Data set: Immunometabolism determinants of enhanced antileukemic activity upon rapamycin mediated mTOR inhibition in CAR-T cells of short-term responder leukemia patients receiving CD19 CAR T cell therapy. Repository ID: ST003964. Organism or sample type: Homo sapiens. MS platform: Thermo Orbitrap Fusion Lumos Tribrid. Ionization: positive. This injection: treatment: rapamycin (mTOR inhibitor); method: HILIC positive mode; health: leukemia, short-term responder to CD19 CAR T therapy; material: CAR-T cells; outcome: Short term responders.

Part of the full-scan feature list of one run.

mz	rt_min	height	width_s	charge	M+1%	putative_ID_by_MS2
144.9822	4.58	3.9e7	14	-	-
83.0604	4.58	2.1e6	16	-	-
146.9803	4.59	1.8e7	14	-	-
124.0869	4.61	2.3e6	8	-	-
103.1310	4.70	3.1e6	16	-	-
74.0964	4.74	1.0e7	8	-	-
74.0964	4.87	1.1e7	6	-	-
74.0965	4.89	1.0e7	3	-	-
766.5741	4.96	2.8e6	13	1	50	PC O-36:5, C44H80NO7P [M+H]+
74.0964	4.97	1.1e7	4	1	5
834.6001	5.02	2.6e6	13	1	56	PC 40:6, C48H84NO8P [M+H]+
836.6149	5.02	2.2e6	20	-	-
794.6055	5.02	1.9e6	16	1	50	PC O-38:5, C46H84NO7P [M+H]+
124.0869	5.04	2.2e6	20	-	-	C6H10N3+
74.0964	5.08	1.1e7	4	-	-
103.1311	5.08	3.0e6	3	-	-
125.1073	5.09	3.1e6	30	-	-	C7H13N2+
130.1590	5.09	2.0e6	59	-	-
810.6003	5.10	2.0e7	13	1	49	PC 38:4, C46H84NO8P [M+H]+
74.0964	5.10	1.2e7	2	-	-
809.5885	5.10	3.8e6	15	-	-
103.1310	5.10	3.4e6	4	-	-
122.0964	5.11	4.6e6	34	-	-	C8H12N+
808.5849	5.13	7.5e6	14	-	-
130.1590	5.15	1.9e6	4	-	-
74.0964	5.16	1.2e7	4	-	-
776.5585	5.18	2.4e6	15	1	45	C45H79NO7P+
83.0603	5.19	2.4e6	40	-	-
122.0964	5.21	4.8e6	7	1	10	C8H12N+
130.1590	5.21	2.1e6	2	-	-
768.5901	5.22	2.5e6	13	-	-	PC O-36:4, C44H82NO7P [M+H]+
806.5693	5.22	1.8e6	13	1	51	PC 38:6, C46H80NO8P [M+H]+
125.1073	5.23	2.7e6	2	-	-	C7H13N2+
102.1277	5.26	5.4e7	2	-	-	C6H16N+
752.5583	5.27	6.9e6	16	1	47
778.5736	5.27	1.9e6	20	-	-	C45H81NO7P+
103.1310	5.29	3.6e6	6	1	4
783.5727	5.31	5.5e6	12	-	-
102.1277	5.34	5.6e7	7	1	0	C6H16N+
782.5692	5.34	1.1e7	12	-	-
812.6133	5.34	5.4e6	22	1	48	PC 38:3, C46H86NO8P [M+H]+
122.0964	5.34	4.7e6	6	-	-	C8H12N+
750.5427	5.34	4.6e6	24	1	45	C43H77NO7P+
130.1590	5.34	2.0e6	6	-	-
103.1310	5.35	4.0e6	14	-	-
125.1073	5.35	3.0e6	7	-	-	C7H13N2+
748.5273	5.35	2.7e6	14	1	45
102.1278	5.39	5.6e7	3	-	-	C6H16N+
74.0964	5.39	1.3e7	3	-	-
122.0964	5.39	4.5e6	4	-	-	C8H12N+
114.0661	5.40	1.1e7	15	1	5
130.1590	5.42	1.9e6	3	-	-
124.0869	5.45	2.2e6	30	-	-
83.0603	5.45	2.2e6	5	-	-
724.5276	5.47	7.5e6	15	-	-	C41H74NO7P [M+H]+
787.6037	5.47	5.7e6	18	-	-
144.9822	5.47	4.6e7	134	-	-
146.9803	5.47	2.0e7	61	-	-
786.6001	5.49	1.2e7	18	-	-	PC 36:2, C44H84NO8P [M+H]+
268.1042	5.49	1.2e7	15	1	11	C10H14N5O4+
725.5310	5.49	3.5e6	15	1	28
136.0618	5.49	1.9e6	17	1	6	C5H6N5+
788.6153	5.50	1.5e7	17	1	48	PC 36:1, C44H86NO8P [M+H]+
74.0964	5.50	1.4e7	9	-	-
130.1590	5.50	2.0e6	6	-	-
784.5835	5.51	4.3e6	21	1	49
718.5745	5.51	1.6e6	21	1	53	PC O-32:1, C40H80NO7P [M+H]+
122.0964	5.53	4.6e6	4	-	-	C8H12N+
102.1278	5.55	3.7e7	4	-	-	C6H16N+
74.0964	5.57	1.3e7	2	-	-
130.1590	5.57	1.8e6	3	-	-
746.6059	5.58	3.0e6	17	1	51
121.9661	5.60	1.6e6	18	-	-
122.0964	5.61	4.7e6	3	-	-	C8H12N+
83.0603	5.61	2.1e6	14	-	-
74.0964	5.62	1.4e7	7	1	5
103.1310	5.64	1.8e6	3	-	-
306.0053	5.64	1.5e6	15	-	-
774.6000	5.65	2.4e6	18	-	-
137.0458	5.66	9.8e7	13	1	5
102.1277	5.67	2.4e7	12	1	7	C6H16N+
760.5848	5.70	3.5e7	17	1	47	PC 34:1, C42H82NO8P [M+H]+
122.0964	5.70	4.4e6	5	-	-	C8H12N+
758.5692	5.70	3.6e6	21	1	48	PC 34:2, C42H80NO8P [M+H]+
86.0600	5.70	1.4e6	3	-	-	C4H8NO+
122.0964	5.75	4.2e6	3	-	-	C8H12N+
130.1590	5.75	1.9e6	10	-	-
762.5962	5.77	7.7e6	16	1	37
792.5531	5.77	2.0e6	14	1	52	C45H79NO8P+
732.5537	5.78	4.1e6	21	1	45
130.1590	5.78	1.9e6	7	-	-
125.1073	5.84	3.0e6	13	-	-	C7H13N2+
74.0964	5.84	1.5e7	15	1	4
748.5837	5.84	1.4e6	15	1	47
768.5533	5.85	7.7e6	17	1	47
720.5900	5.85	1.8e6	14	1	47	PC O-32:0, C40H82NO7P [M+H]+
86.0600	5.85	1.7e6	10	-	-	C4H8NO+
125.1073	5.91	3.0e6	8	-	-	C7H13N2+
124.0869	5.92	2.1e6	4	-	-
86.0600	5.92	2.0e6	2	-	-	C4H8NO+
74.0964	5.93	1.5e7	4	-	-
83.0603	5.93	2.2e6	22	-	-
130.1590	5.94	1.9e6	6	-	-
734.5692	5.95	1.9e7	14	1	43
702.5429	5.95	1.4e6	20	-	-	C39H77NO7P+
124.0869	6.00	2.1e6	7	-	-
86.0600	6.02	2.1e6	6	-	-	C4H8NO+
74.0964	6.03	1.6e7	8	-	-
720.5534	6.04	1.9e6	13	1	39	PC 31:0, C39H78NO8P [M+H]+
111.0552	6.05	1.8e6	19	-	-	C5H7N2O+
125.1073	6.07	2.9e6	5	-	-	C7H13N2+
111.0552	6.12	1.8e6	5	-	-	C5H7N2O+
706.5378	6.14	2.3e6	16	-	-	PC 30:0, C38H76NO8P [M+H]+
770.5661	6.14	1.9e6	30	-	-	PE 38:3, C43H80NO8P [M+H]+
86.0600	6.16	2.2e6	8	-	-	C4H8NO+
83.0603	6.18	2.2e6	39	-	-
111.0552	6.18	1.8e6	3	-	-	C5H7N2O+
86.0600	6.20	2.2e6	10	-	-	C4H8NO+
111.0552	6.23	1.8e6	6	-	-	C5H7N2O+
125.1073	6.24	2.9e6	10	-	-	C7H13N2+
103.1310	6.24	1.6e6	13	-	-
111.0552	6.31	1.7e6	3	-	-	C5H7N2O+
74.0964	6.33	1.5e7	6	-	-
747.5723	6.36	2.8e6	20	-	-
86.0600	6.36	1.9e6	7	-	-	C4H8NO+
103.1312	6.38	2.7e6	5	-	-
746.5687	6.40	5.3e6	20	-	-
744.5533	6.40	2.2e6	22	1	46
103.1310	6.41	2.8e6	7	-	-
111.0552	6.46	1.9e6	7	-	-	C5H7N2O+
86.0600	6.49	1.8e6	7	-	-	C4H8NO+
102.1277	6.50	4.6e7	11	-	-	C6H16N+
122.0964	6.50	4.2e6	26	1	11	C8H12N+
111.0552	6.50	2.0e6	6	-	-	C5H7N2O+
102.1277	6.54	4.5e7	2	-	-	C6H16N+
160.0604	6.58	4.1e6	38	1	7	C6H10NO4+
103.1310	6.58	3.1e6	10	-	-
74.0964	6.59	1.7e7	8	1	4
125.1073	6.59	3.0e6	23	-	-	C7H13N2+
102.1277	6.60	4.6e7	44	1	0	C6H16N+
111.0553	6.61	2.0e6	4	-	-	C5H7N2O+
86.0600	6.61	1.7e6	5	-	-	C4H8NO+
718.5376	6.63	1.6e6	21	1	43	C39H77NO8P+
111.0553	6.67	2.0e6	5	-	-	C5H7N2O+
103.1310	6.68	3.0e6	8	-	-
125.1073	6.71	2.8e6	5	-	-	C7H13N2+
111.0553	6.76	2.1e6	5	-	-	C5H7N2O+
125.1073	6.77	2.7e6	5	-	-	C7H13N2+
122.0964	6.83	3.9e6	4	-	-	C8H12N+
111.0552	6.83	1.9e6	3	-	-	C5H7N2O+
160.0604	6.84	3.4e6	15	-	-	C6H10NO4+
83.0603	6.84	2.0e6	12	-	-
118.1226	6.87	1.5e6	9	-	-	C6H15NO [M+H]+
74.0964	6.88	2.2e7	8	-	-
103.1310	6.88	3.0e6	13	-	-
125.1073	6.88	2.8e6	8	-	-	C7H13N2+
122.0964	6.89	3.9e6	5	-	-	C8H12N+
111.0553	6.89	2.1e6	10	-	-	C5H7N2O+
124.0869	6.95	2.3e6	23	-	-
130.1590	6.96	2.2e6	60	-	-
122.0964	6.97	3.6e6	5	-	-	C8H12N+
120.0808	6.97	3.0e6	20	-	-
159.0764	6.98	4.0e6	20	1	7
125.1073	6.99	2.7e6	6	-	-	C7H13N2+
74.0964	7.00	2.1e7	6	-	-
83.0603	7.01	2.0e6	21	-	-
103.1310	7.03	2.7e6	15	-	-
74.0964	7.05	1.5e7	6	-	-
160.0604	7.05	2.0e6	6	-	-	C6H10NO4+
158.1539	7.06	2.4e6	22	1	11	C9H20NO+
105.0658	7.08	4.2e6	10	1	2	C3H9N2O2+
703.5743	7.08	3.9e6	28	1	40
87.0553	7.09	4.7e6	9	1	2	C3H7N2O+
136.0950	7.09	2.9e6	6	-	-
88.0505	7.09	2.3e6	5	-	-
124.0869	7.10	1.9e6	8	-	-
120.0808	7.11	2.2e6	10	-	-
125.1073	7.11	1.9e6	28	-	-	C7H13N2+
136.0950	7.15	3.2e6	4	1	7
103.1310	7.27	1.6e6	6	-	-
83.0603	7.33	1.9e6	21	-	-
118.1226	7.34	1.0e7	69	1	6	C6H15NO [M+H]+
86.0964	7.37	1.5e6	17	1	7
199.0012	7.39	4.5e6	38	-	-
200.9966	7.39	1.8e6	38	-	-
140.0019	7.43	1.8e6	84	-	-
86.0964	7.43	1.5e6	18	-	-
186.2217	7.49	2.3e6	55	-	-	C12H28N+
181.0286	7.50	1.9e6	83	-	-
233.0545	7.58	3.6e6	32	-	-
74.0964	7.67	1.5e6	4	-	-
83.0604	7.73	1.9e6	21	-	-
530.2876	7.95	1.7e6	4	1	29	C26H45NO8P+
813.6837	7.96	7.3e6	4	1	50	SM 42:2;O2, C47H93N2O6P [M+H]+
787.6680	7.99	1.5e6	4	1	46
731.6057	8.03	2.8e6	3	1	46	SM 36:1;O2, C41H83N2O6P [M+H]+
703.5745	8.06	3.8e7	4	1	42
184.0734	8.06	1.8e6	4	1	4
701.5591	8.06	1.5e6	4	1	43	C39H78N2O6P+
83.0604	8.09	1.7e6	37	-	-
